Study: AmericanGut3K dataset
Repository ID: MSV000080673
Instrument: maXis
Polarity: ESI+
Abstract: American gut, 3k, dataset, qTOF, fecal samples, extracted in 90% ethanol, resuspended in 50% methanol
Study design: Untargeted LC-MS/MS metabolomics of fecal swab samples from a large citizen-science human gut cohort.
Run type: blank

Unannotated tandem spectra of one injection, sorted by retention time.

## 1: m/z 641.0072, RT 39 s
227.9924 / 667, 247.9276 / 511, 288.7966 / 822, 415.8883 / 556, 430.1140 / 822, 437.5060 / 1000, 561.0344 / 533, 597.4517 / 622, 619.9036 / 689, 622.0139 / 556

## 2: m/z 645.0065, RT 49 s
140.9093 / 366, 322.8020 / 427, 356.7711 / 293, 480.5060 / 390, 560.8812 / 427, 582.9064 / 317, 602.0120 / 573, 618.5929 / 305, 642.4877 / 329, 645.0146 / 1000

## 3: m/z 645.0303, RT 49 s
153.0378 / 537, 207.9803 / 556, 243.0336 / 445, 334.3936 / 611, 345.9716 / 463, 359.9481 / 426, 367.2386 / 426, 487.2646 / 685, 571.2903 / 445, 602.0226 / 1000

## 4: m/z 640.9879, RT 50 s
176.9088 / 207, 313.2053 / 215, 328.8048 / 322, 391.9783 / 223, 417.7364 / 182, 464.8350 / 264, 562.0124 / 198, 582.0108 / 190, 591.8809 / 190, 602.0275 / 1000

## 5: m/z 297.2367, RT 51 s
81.0668 / 73, 87.0459 / 77, 98.9736 / 112, 135.1138 / 102, 146.1008 / 80, 167.1473 / 115, 195.1194 / 80, 232.9362 / 73, 235.2440 / 89, 297.2361 / 1000

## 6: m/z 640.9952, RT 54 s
194.9852 / 523, 243.9402 / 477, 301.2234 / 705, 336.9260 / 659, 473.2378 / 636, 540.0146 / 568, 553.8558 / 636, 570.2879 / 1000, 585.0082 / 659, 601.8848 / 568

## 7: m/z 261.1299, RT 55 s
163.1466 / 103, 189.1809 / 115, 199.1541 / 86, 201.0391 / 72, 202.0359 / 75, 220.1065 / 60, 232.0307 / 52, 233.0522 / 69, 255.9114 / 95, 261.1259 / 1000

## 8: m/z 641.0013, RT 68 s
270.8194 / 530, 351.2897 / 775, 470.1470 / 592, 486.6714 / 510, 529.8365 / 674, 538.6934 / 1000, 562.0144 / 694, 565.7784 / 510, 602.0222 / 469, 638.7406 / 530

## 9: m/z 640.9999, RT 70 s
259.2075 / 235, 313.2090 / 278, 348.3016 / 287, 490.7653 / 313, 581.9521 / 226, 602.0186 / 374, 602.0478 / 330, 603.0215 / 244, 637.9821 / 304, 641.0005 / 1000

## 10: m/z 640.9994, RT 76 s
285.0979 / 1000, 339.2209 / 667, 391.9559 / 792, 462.5369 / 688, 482.8819 / 729, 491.8892 / 667, 520.0042 / 625, 538.0002 / 667, 581.0649 / 667, 602.0366 / 1000

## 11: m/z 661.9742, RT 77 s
258.9630 / 120, 337.1939 / 89, 404.8499 / 113, 464.2138 / 130, 542.0008 / 113, 557.5189 / 127, 632.7626 / 113, 659.0748 / 99, 659.9910 / 1000, 660.2279 / 96

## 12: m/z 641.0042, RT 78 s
270.9946 / 204, 412.7931 / 184, 459.9912 / 179, 517.9879 / 144, 558.9237 / 179, 559.0016 / 159, 563.7985 / 204, 602.0179 / 154, 602.2192 / 189, 641.0057 / 1000
